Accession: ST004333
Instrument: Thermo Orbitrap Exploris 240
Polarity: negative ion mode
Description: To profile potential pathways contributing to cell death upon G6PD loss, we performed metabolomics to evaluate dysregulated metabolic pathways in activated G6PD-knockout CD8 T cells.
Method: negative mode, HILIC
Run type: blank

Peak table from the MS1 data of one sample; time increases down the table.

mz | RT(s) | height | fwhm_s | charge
120.020 | 216 | 8.8e3 | 36 | -
464.862 | 216 | 7.6e3 | 26 | -
227.005 | 216 | 7.4e3 | 28 | -
257.139 | 216 | 7.2e3 | 15 | -
232.925 | 217 | 5.1e4 | 32 | -
182.931 | 217 | 4.8e4 | 72 | -
310.902 | 217 | 1.2e4 | 38 | -
256.961 | 217 | 9.6e3 | 17 | -
331.878 | 217 | 9.3e3 | 19 | -
524.829 | 217 | 8.1e3 | 16 | -
229.144 | 217 | 7.6e3 | 8 | -
113.024 | 217 | 6.5e3 | 10 | -
258.969 | 217 | 6.1e3 | 20 | -
161.022 | 217 | 5.6e3 | 21 | -
149.061 | 218 | 6.8e4 | 17 | -
135.045 | 218 | 5.7e4 | 19 | -
71.014 | 218 | 2.0e4 | 78 | -
322.892 | 218 | 1.5e4 | 43 | -
215.093 | 218 | 8.4e3 | 8 | -
364.902 | 218 | 7.7e3 | 31 | -
127.076 | 218 | 6.3e3 | 13 | -
156.944 | 218 | 6.0e3 | 20 | -
398.872 | 219 | 5.4e4 | 47 | -
380.862 | 219 | 2.6e4 | 45 | -
248.581 | 219 | 9.3e3 | 28 | -
172.106 | 219 | 7.1e3 | 11 | -
109.015 | 219 | 7.1e3 | 34 | -
586.786 | 219 | 6.9e3 | 7 | -
103.040 | 219 | 6.3e3 | 16 | -
297.134 | 221 | 6.1e4 | 15 | 1
242.176 | 221 | 3.6e4 | 13 | -
458.840 | 221 | 2.4e4 | 39 | -
335.873 | 221 | 7.1e3 | 25 | -
476.851 | 221 | 6.3e3 | 8 | -
319.899 | 222 | 3.4e4 | 46 | -
246.898 | 222 | 9.6e3 | 47 | -
228.160 | 222 | 6.1e3 | 13 | -
283.254 | 223 | 1.9e4 | 21 | -
254.907 | 223 | 1.3e4 | 39 | -
292.892 | 223 | 7.5e3 | 20 | -
381.362 | 223 | 5.9e3 | 11 | -
496.825 | 223 | 5.5e3 | 13 | -
181.009 | 224 | 5.7e3 | 14 | -
115.004 | 228 | 1.9e4 | 21 | -
233.924 | 228 | 5.8e3 | 20 | -
226.958 | 228 | 3.9e3 | 8 | -
178.973 | 230 | 5.7e3 | 19 | -
362.942 | 230 | 5.1e3 | 8 | -
248.084 | 231 | 6.0e3 | 16 | -
283.256 | 232 | 1.5e4 | 18 | -
80.001 | 232 | 4.5e3 | 8 | -
424.869 | 234 | 9.2e3 | 38 | -
457.843 | 234 | 6.7e3 | 13 | -
255.221 | 235 | 3.1e4 | 12 | 1
121.016 | 235 | 1.3e4 | 13 | -
313.294 | 235 | 1.3e4 | 26 | -
282.900 | 235 | 9.2e3 | 39 | -
121.031 | 235 | 8.7e3 | 8 | -
389.290 | 235 | 7.6e3 | 18 | -
562.813 | 235 | 6.7e3 | 20 | -
163.113 | 235 | 6.4e3 | 18 | -
82.030 | 235 | 5.8e3 | 15 | -
118.016 | 235 | 5.8e3 | 16 | -
363.906 | 235 | 4.4e3 | 8 | -
265.075 | 236 | 2.3e4 | 30 | -
236.910 | 236 | 1.4e4 | 27 | -
258.150 | 236 | 1.1e4 | 39 | -
284.260 | 236 | 8.7e3 | 25 | -
252.078 | 236 | 7.3e3 | 29 | -
197.020 | 236 | 6.5e3 | 14 | -
375.894 | 236 | 5.7e3 | 20 | -
357.884 | 237 | 2.5e4 | 32 | -
436.857 | 237 | 2.3e4 | 44 | 1
376.890 | 237 | 2.1e4 | 37 | -
314.888 | 237 | 2.0e4 | 38 | -
264.943 | 237 | 1.9e4 | 27 | -
300.911 | 237 | 1.9e4 | 39 | -
480.865 | 237 | 1.2e4 | 32 | -
540.832 | 237 | 1.1e4 | 18 | -
518.849 | 237 | 1.1e4 | 17 | -
502.847 | 237 | 1.1e4 | 40 | -
218.986 | 237 | 9.1e3 | 48 | -
323.914 | 237 | 7.9e3 | 32 | -
156.955 | 237 | 6.7e3 | 8 | -
186.966 | 237 | 6.7e3 | 24 | -
418.847 | 237 | 6.0e3 | 10 | -
163.037 | 237 | 5.4e3 | 15 | -
147.019 | 237 | 5.0e3 | 14 | -
358.880 | 238 | 9.8e4 | 42 | 1
280.903 | 238 | 8.8e4 | 42 | -
299.913 | 238 | 3.6e4 | 41 | -
129.019 | 238 | 1.8e4 | 20 | -
322.950 | 238 | 1.5e4 | 20 | -
718.315 | 238 | 1.4e4 | 8 | -
190.016 | 238 | 1.4e4 | 46 | -
414.846 | 238 | 9.5e3 | 34 | -
140.025 | 238 | 6.6e3 | 13 | -
423.873 | 238 | 6.3e3 | 15 | -
99.045 | 238 | 5.8e3 | 8 | -
315.254 | 238 | 5.5e3 | 7 | -
227.015 | 240 | 7.3e4 | 20 | -
297.917 | 240 | 5.7e4 | 39 | -
417.322 | 240 | 4.5e4 | 30 | 1
335.902 | 240 | 3.9e4 | 25 | -
219.940 | 240 | 3.6e4 | 44 | -
278.929 | 240 | 3.3e4 | 25 | -
242.961 | 240 | 3.2e4 | 21 | -
302.928 | 240 | 2.4e4 | 20 | -
279.907 | 240 | 2.2e4 | 44 | -
324.910 | 240 | 1.6e4 | 21 | -
221.936 | 240 | 1.6e4 | 46 | -
262.976 | 240 | 1.4e4 | 57 | -
74.991 | 240 | 1.4e4 | 21 | -
301.932 | 240 | 1.2e4 | 19 | -
296.877 | 240 | 1.2e4 | 20 | -
260.918 | 240 | 1.1e4 | 26 | -
391.288 | 240 | 9.1e3 | 14 | -
263.947 | 240 | 8.5e3 | 22 | -
479.868 | 240 | 6.9e3 | 11 | -
278.936 | 240 | 6.6e3 | 14 | -
166.024 | 240 | 6.4e3 | 8 | -
85.999 | 240 | 6.4e3 | 11 | -
284.965 | 240 | 5.8e3 | 31 | -
138.988 | 241 | 3.3e4 | 26 | -
380.905 | 241 | 2.9e4 | 21 | 1
402.887 | 241 | 2.2e4 | 23 | 1
259.920 | 241 | 1.9e4 | 22 | -
414.875 | 241 | 1.8e4 | 16 | -
160.969 | 241 | 1.6e4 | 80 | -
401.891 | 241 | 1.2e4 | 25 | -
462.854 | 241 | 1.1e4 | 20 | -
374.291 | 241 | 1.1e4 | 19 | -
164.984 | 241 | 1.1e4 | 20 | -
73.971 | 241 | 9.4e3 | 22 | -
439.875 | 241 | 9.2e3 | 16 | -
141.011 | 241 | 8.0e3 | 19 | -
474.842 | 241 | 7.6e3 | 15 | -
235.953 | 241 | 7.5e3 | 19 | -
137.991 | 241 | 6.9e3 | 13 | -
459.839 | 241 | 6.5e3 | 32 | -
128.035 | 241 | 6.3e3 | 22 | -
313.891 | 241 | 6.1e3 | 14 | -
301.968 | 241 | 6.0e3 | 5 | -
100.004 | 241 | 5.9e3 | 24 | -
392.864 | 241 | 5.4e3 | 5 | -
213.015 | 242 | 5.0e4 | 31 | -
257.924 | 242 | 3.4e4 | 23 | -
440.872 | 242 | 2.0e4 | 18 | -
241.965 | 242 | 1.7e4 | 18 | -
255.218 | 242 | 1.7e4 | 13 | -
339.927 | 242 | 1.6e4 | 16 | -
379.909 | 242 | 1.4e4 | 18 | -
343.898 | 242 | 1.4e4 | 16 | -
281.903 | 242 | 1.3e4 | 47 | -
255.249 | 242 | 1.3e4 | 18 | -
105.002 | 242 | 9.1e3 | 15 | -
374.854 | 242 | 7.2e3 | 6 | -
421.876 | 242 | 7.0e3 | 5 | -
105.960 | 242 | 6.5e3 | 23 | -
224.071 | 242 | 5.6e3 | 21 | -
275.935 | 243 | 9.8e4 | 22 | -
197.958 | 243 | 9.4e4 | 22 | -
255.226 | 243 | 6.5e4 | 8 | 1
166.016 | 243 | 6.3e4 | 36 | -
277.931 | 243 | 6.1e4 | 24 | -
241.001 | 243 | 3.6e4 | 17 | -
199.954 | 243 | 3.6e4 | 25 | -
159.009 | 243 | 2.7e4 | 17 | -
200.951 | 243 | 2.0e4 | 26 | -
312.908 | 243 | 1.9e4 | 14 | -
349.130 | 243 | 1.6e4 | 20 | -
297.047 | 243 | 1.0e4 | 14 | -
318.877 | 243 | 9.0e3 | 12 | -
330.919 | 243 | 9.0e3 | 12 | -
196.025 | 243 | 8.8e3 | 22 | -
256.913 | 243 | 8.6e3 | 22 | -
118.952 | 243 | 8.4e3 | 5 | -
299.972 | 243 | 8.0e3 | 13 | -
239.060 | 244 | 9.6e4 | 11 | -
116.960 | 244 | 7.4e4 | 83 | -
165.021 | 244 | 6.4e4 | 43 | -
126.953 | 244 | 4.2e4 | 13 | -
74.962 | 244 | 3.4e4 | 10 | -
140.919 | 244 | 2.9e4 | 18 | -
300.968 | 244 | 2.8e4 | 18 | -
172.991 | 244 | 1.8e4 | 7 | -
139.976 | 244 | 1.5e4 | 79 | -
149.009 | 244 | 1.5e4 | 12 | -
305.140 | 244 | 1.2e4 | 17 | -
481.209 | 244 | 1.1e4 | 13 | -
437.183 | 244 | 1.1e4 | 16 | -
240.005 | 244 | 1.0e4 | 11 | -
371.112 | 244 | 8.7e3 | 29 | -
226.072 | 244 | 8.6e3 | 7 | -
314.905 | 244 | 7.1e3 | 8 | -
137.024 | 244 | 6.8e3 | 13 | -
191.019 | 244 | 6.3e3 | 29 | -
116.929 | 246 | 8.9e4 | 12 | -
485.279 | 246 | 7.8e4 | 10 | 1
425.258 | 246 | 7.3e4 | 10 | 1
